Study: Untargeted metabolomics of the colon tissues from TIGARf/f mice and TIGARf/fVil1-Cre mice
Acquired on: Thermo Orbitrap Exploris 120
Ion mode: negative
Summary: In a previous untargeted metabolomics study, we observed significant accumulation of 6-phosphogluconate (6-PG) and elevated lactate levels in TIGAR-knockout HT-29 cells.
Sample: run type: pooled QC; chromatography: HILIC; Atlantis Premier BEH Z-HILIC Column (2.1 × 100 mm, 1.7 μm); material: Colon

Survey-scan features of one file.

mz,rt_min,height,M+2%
511.008,5.68,4.6e5,-
88.040,5.68,2.8e6,-
213.007,5.68,4.5e5,-
549.053,5.69,6.3e5,-
176.927,5.69,4.9e5,-
291.091,5.69,4.1e5,-
246.992,5.69,2.6e6,-
560.140,5.69,9.9e5,-
168.981,5.70,3.7e6,-
326.989,5.70,9.3e5,-
152.986,5.70,9.0e5,-
545.981,5.70,6.2e5,-
585.077,5.70,2.5e6,-
487.100,5.70,2.0e6,-
459.031,5.70,6.8e5,-
158.925,5.71,4.0e6,-
428.026,5.71,2.7e6,-
290.088,5.71,2.6e6,-
663.048,5.71,1.8e6,-
423.022,5.71,9.3e5,-
547.121,5.71,5.7e5,-
323.029,5.71,4.9e5,-
105.019,5.71,7.7e5,-
270.008,5.71,7.4e5,-
140.012,5.72,7.5e5,-
685.007,5.72,5.3e5,-
168.981,5.72,3.0e6,-
370.054,5.72,1.7e6,-
88.040,5.73,2.7e6,-
348.025,5.73,1.4e6,48
72.993,5.73,3.5e6,-
322.045,5.73,1.1e6,-
331.948,5.73,7.8e5,-
159.011,5.73,7.1e5,-
308.992,5.74,8.9e5,-
279.567,5.74,8.5e5,-
333.027,5.74,6.8e5,-
305.032,5.74,5.9e5,-
308.005,5.74,5.6e5,-
290.981,5.74,5.0e5,-
135.030,5.74,2.3e6,-
231.028,5.74,5.2e5,-
87.009,5.75,1.3e6,-
112.052,5.75,2.1e6,-
277.037,5.75,9.1e5,-
351.037,5.75,7.4e5,-
74.025,5.76,1.0e6,-
134.047,5.77,1.1e6,-
583.199,5.77,6.0e5,-
587.030,5.77,1.2e6,-
201.025,5.77,6.3e5,-
150.971,5.77,6.0e5,-
241.012,5.77,3.1e6,-
112.052,5.77,2.6e6,-
192.018,5.77,1.8e6,-
448.004,5.77,1.1e6,-
204.999,5.77,8.8e5,-
409.043,5.77,5.3e5,-
116.983,5.77,4.9e5,-
566.123,5.77,4.6e5,-
88.040,5.78,2.6e6,-
508.012,5.78,9.0e5,-
225.007,5.78,5.9e5,-
232.010,5.78,7.2e5,-
427.090,5.78,4.5e5,-
421.064,5.79,3.6e6,-
176.936,5.79,2.3e6,-
192.018,5.79,2.3e6,-
165.040,5.79,1.7e6,-
289.995,5.79,1.6e6,-
457.100,5.79,1.6e6,-
75.009,5.79,1.5e6,-
120.981,5.79,1.5e6,-
134.047,5.79,1.4e6,-
637.058,5.79,1.2e6,-
133.018,5.79,9.5e5,-
632.100,5.79,9.3e5,-
158.925,5.79,8.3e5,-
125.024,5.79,5.6e5,-
659.040,5.79,5.3e5,-
87.009,5.79,1.3e6,-
456.104,5.79,4.1e5,-
205.035,5.80,1.2e6,-
74.025,5.80,9.5e5,-
470.058,5.80,8.4e5,-
519.052,5.80,6.2e5,-
227.023,5.80,5.0e5,-
136.033,5.80,4.8e5,-
112.052,5.80,3.1e6,-
219.978,5.80,2.1e6,-
173.009,5.80,1.5e6,-
116.007,5.80,1.5e6,-
439.090,5.80,9.1e5,-
373.029,5.80,4.5e5,-
88.040,5.81,2.5e6,-
209.030,5.81,5.1e5,-
241.960,5.81,8.5e5,-
281.031,5.82,1.2e6,-
74.025,5.82,8.3e5,-
112.052,5.82,2.9e6,-
134.047,5.82,1.4e6,-
303.013,5.82,1.4e6,-
237.989,5.82,4.9e5,-
217.989,5.82,4.5e5,-
259.971,5.82,5.5e5,-
112.052,5.84,3.0e6,-
174.012,5.84,6.0e5,-
608.054,5.84,4.8e5,-
467.091,5.85,4.1e5,-
565.012,5.85,5.7e5,-
179.056,5.86,1.1e6,-
467.035,5.86,1.0e6,-
74.025,5.86,9.4e5,-
586.059,5.86,1.7e6,-
141.017,5.86,1.4e6,-
261.038,5.86,9.6e5,-
232.976,5.87,1.0e6,-
83.025,5.87,6.3e5,-
75.009,5.88,1.4e6,-
138.971,5.88,4.6e5,-
351.056,5.89,2.9e6,3
629.135,5.89,1.7e6,5
140.012,5.89,1.2e6,-
365.053,5.89,5.3e5,-
199.001,5.89,4.3e5,-
289.033,5.90,4.8e6,-
189.052,5.90,4.4e5,-
74.025,5.91,1.0e6,-
128.035,5.91,5.1e5,-
75.009,5.91,9.0e5,-
169.046,5.92,1.1e6,-
319.044,5.92,1.1e6,-
362.050,5.92,8.0e5,-
141.017,5.92,1.4e6,-
302.065,5.92,4.7e5,-
165.040,5.93,1.2e6,-
209.030,5.93,4.7e5,-
608.212,5.93,1.6e6,4
189.052,5.93,1.5e6,-
141.017,5.93,1.4e6,-
169.046,5.93,1.3e6,-
179.056,5.93,9.0e5,-
87.009,5.93,7.8e5,-
280.036,5.93,7.5e5,-
791.278,5.94,7.4e5,14
646.168,5.94,5.0e5,-
122.985,5.94,7.4e5,-
74.025,5.95,1.0e6,-
630.194,5.95,5.0e5,-
135.030,5.95,4.7e6,-
221.060,5.95,2.9e6,-
189.052,5.95,2.9e6,-
387.117,5.95,1.5e6,-
75.009,5.95,1.1e6,-
179.056,5.95,9.2e5,-
201.026,5.95,8.6e5,-
145.062,5.95,4.3e5,-
72.993,5.96,6.9e5,-
769.127,5.96,6.8e5,7
87.009,5.96,1.3e6,-
203.067,5.96,6.6e5,-
484.985,5.96,4.5e5,20
147.030,5.97,8.5e5,-
608.043,5.97,4.7e5,-
424.976,5.97,9.8e5,-
100.988,5.97,5.9e5,-
423.030,5.97,4.4e5,-
134.018,5.98,1.2e6,-
96.970,5.99,3.7e6,-
173.009,5.99,1.0e6,-
290.034,5.99,4.9e5,-
301.966,5.99,4.5e5,-
132.030,6.00,6.7e5,-
87.009,6.00,1.4e6,-
141.017,6.00,1.3e6,-
217.003,6.00,9.4e5,-
288.084,6.01,5.8e5,-
313.004,6.02,1.2e6,-
83.025,6.02,5.0e5,-
118.999,6.02,1.9e6,-
87.009,6.02,1.6e6,-
100.988,6.02,1.1e6,-
147.030,6.02,9.2e5,-
536.069,6.02,7.0e5,-
225.007,6.02,4.5e5,-
689.054,6.03,6.3e5,-
241.002,6.03,5.1e5,-
134.047,6.03,4.1e6,-
184.986,6.03,7.6e5,-
209.030,6.04,2.5e6,-
88.040,6.04,1.9e6,-
118.999,6.04,1.8e6,-
427.052,6.04,6.1e5,-
196.923,6.05,1.1e6,-
98.964,6.05,6.3e5,-
75.009,6.05,5.7e5,-
112.052,6.05,2.0e6,-
711.023,6.05,6.7e5,-
98.956,6.05,2.9e6,-
88.040,6.06,2.0e6,-
203.104,6.07,9.7e5,-
217.003,6.07,2.5e6,-
393.490,6.07,1.5e6,-
519.052,6.07,8.3e5,-
358.947,6.07,6.1e5,-
282.953,6.08,2.4e6,-
203.023,6.08,7.8e5,-
98.964,6.08,7.0e5,-
787.986,6.08,4.9e5,-
199.001,6.08,7.8e5,-
125.024,6.09,6.3e5,-
252.915,6.09,4.5e5,-
196.923,6.09,1.9e6,-
97.959,6.09,1.1e6,-
176.917,6.09,5.8e5,-
289.115,6.09,5.3e5,-
112.052,6.10,2.1e6,-
625.924,6.10,1.6e6,19
271.105,6.10,4.6e5,-
115.004,6.10,4.6e6,-
174.937,6.10,4.5e6,-
205.035,6.10,2.3e6,-
88.040,6.10,1.9e6,-
156.927,6.10,6.5e5,-
79.957,6.10,6.2e5,-
116.929,6.10,5.9e5,-
178.951,6.10,4.5e5,-
527.970,6.11,1.7e6,-
427.006,6.11,1.5e6,-
427.060,6.11,8.5e5,-
329.028,6.11,6.0e5,-
243.018,6.11,3.9e6,-
98.956,6.11,3.2e6,-
471.067,6.11,2.0e6,-
89.024,6.12,3.1e6,-
146.046,6.12,3.0e6,-
112.052,6.12,1.9e6,-
102.056,6.12,5.5e5,-
231.135,6.13,1.2e6,-
558.016,6.13,8.2e5,-
373.100,6.13,2.9e6,-
135.030,6.13,1.1e6,-
459.082,6.13,1.0e6,-
422.087,6.14,5.6e5,-
315.012,6.14,4.9e5,-
217.003,6.14,3.3e6,-
565.955,6.14,1.7e6,-
211.001,6.14,1.4e6,-
147.030,6.14,1.4e6,-
368.999,6.14,9.3e5,-
298.024,6.14,8.3e5,-
308.978,6.14,6.6e5,-
360.104,6.14,5.5e5,-
103.004,6.14,4.6e5,-
288.084,6.14,4.1e5,-
538.943,6.15,1.0e6,-
538.949,6.15,1.0e6,-
524.962,6.15,8.0e5,-
230.530,6.15,5.6e5,-
523.990,6.15,5.4e5,-
801.430,6.15,4.5e5,-
272.089,6.15,4.2e5,-
535.084,6.15,4.0e6,-
607.924,6.15,2.5e6,12
166.975,6.15,1.8e6,-
1034.953,6.15,1.8e6,-
338.988,6.15,1.8e6,-
462.066,6.15,1.7e6,-
128.035,6.15,1.5e6,-
318.094,6.15,1.5e6,-
346.055,6.15,1.3e6,-
704.947,6.15,1.3e6,-
549.940,6.15,1.2e6,-
264.976,6.15,9.0e5,-
803.430,6.15,7.7e5,-
447.991,6.15,6.5e5,-
293.486,6.15,6.3e5,-
800.431,6.15,5.7e5,-
474.894,6.15,5.7e5,-
86.829,6.15,5.6e5,-
313.476,6.15,5.5e5,-
543.945,6.15,4.7e5,-
158.926,6.15,4.4e5,-
303.458,6.15,4.1e5,-
466.002,6.15,2.5e6,13
257.078,6.15,1.5e6,-
545.968,6.15,1.2e6,-
603.956,6.15,1.2e6,-
625.935,6.15,1.1e6,-
384.508,6.15,7.8e5,-
261.073,6.15,6.9e5,-
804.429,6.15,6.9e5,-
260.861,6.15,6.0e5,-
789.445,6.15,5.9e5,-
478.087,6.15,5.1e5,-
356.471,6.15,5.1e5,-
540.444,6.15,4.8e5,-
1035.454,6.15,4.7e5,-
126.498,6.15,4.7e5,-
302.464,6.15,4.7e5,-
272.000,6.15,4.6e5,-
696.957,6.15,4.5e5,-
711.940,6.15,4.5e5,-
343.037,6.15,4.4e5,-
348.015,6.15,4.3e5,-
798.930,6.15,4.2e5,-
202.079,6.16,4.0e6,-
535.946,6.16,1.5e6,-
243.062,6.16,1.3e6,-
304.471,6.16,1.3e6,-
704.280,6.16,1.2e6,-
508.012,6.16,9.7e5,-
278.872,6.16,9.7e5,-
296.882,6.16,7.2e5,-
135.044,6.16,6.8e5,-
349.054,6.16,6.1e5,-
545.432,6.16,6.1e5,-
312.459,6.16,5.8e5,-
888.594,6.16,5.3e5,-
880.602,6.16,4.6e5,-
809.915,6.16,4.4e5,-
342.469,6.16,4.2e5,-
203.087,6.16,2.2e6,-
128.035,6.16,1.8e6,-
609.961,6.16,1.7e6,-
236.023,6.16,1.5e6,-
304.079,6.16,1.1e6,-
669.970,6.16,1.0e6,30
1045.939,6.16,7.0e5,-
576.946,6.16,6.2e5,-
272.481,6.16,6.1e5,-
648.991,6.16,6.1e5,-
562.906,6.16,6.0e5,-
650.155,6.16,6.0e5,-
546.935,6.16,6.0e5,-
247.057,6.16,5.4e5,-
528.291,6.16,4.3e5,-
229.047,6.17,2.0e6,-
609.129,6.17,1.4e6,-
322.994,6.17,1.4e6,-
202.029,6.17,9.1e5,-
320.062,6.17,8.6e5,-
454.571,6.17,7.6e5,-
1035.954,6.17,7.5e5,-
342.995,6.17,4.9e5,-
241.060,6.17,3.0e6,-
336.016,6.17,1.2e6,-
590.980,6.17,1.1e6,-
284.978,6.17,7.4e5,-
803.931,6.17,6.7e5,-
539.446,6.17,6.3e5,-
518.975,6.17,5.6e5,-
794.941,6.17,4.7e5,-
165.040,6.18,2.4e6,-
312.464,6.18,1.0e6,-
297.083,6.18,5.7e5,-
610.963,6.18,4.8e5,-
305.469,6.18,4.4e5,-
620.954,6.18,4.1e5,-
115.004,6.18,4.7e6,-
185.989,6.18,1.1e6,-
186.990,6.18,5.4e5,-
303.083,6.19,1.8e6,-
168.030,6.19,1.1e6,-
445.015,6.19,6.9e5,-
158.939,6.19,4.3e5,-
226.942,6.19,2.1e6,-
539.450,6.19,5.0e5,-
89.024,6.19,3.0e6,-
112.052,6.19,2.0e6,-
244.952,6.19,6.6e5,-
132.030,6.19,5.7e5,-
289.068,6.20,2.8e6,-
621.037,6.20,1.2e6,-
285.073,6.20,6.0e5,-
451.060,6.20,5.3e5,-
227.067,6.20,4.5e5,-
155.046,6.20,4.5e5,-
165.040,6.20,2.2e6,-
194.906,6.21,5.0e5,-
475.061,6.22,5.6e5,-
87.009,6.23,2.0e6,-
386.033,6.23,1.3e6,-
397.103,6.23,1.3e6,-
133.014,6.24,5.0e6,-
370.978,6.24,1.1e6,-
130.999,6.24,5.0e5,-
192.023,6.24,4.6e6,-
168.989,6.24,1.5e6,-
284.911,6.24,7.8e5,-
87.009,6.25,2.6e6,-
193.024,6.25,1.2e6,-
88.988,6.25,5.5e5,-
147.030,6.25,5.5e5,-
88.040,6.26,1.8e6,-
74.025,6.26,6.7e5,-
85.029,6.26,1.6e6,-
87.009,6.27,3.1e6,-
129.019,6.27,2.4e6,-
168.999,6.27,9.2e5,-
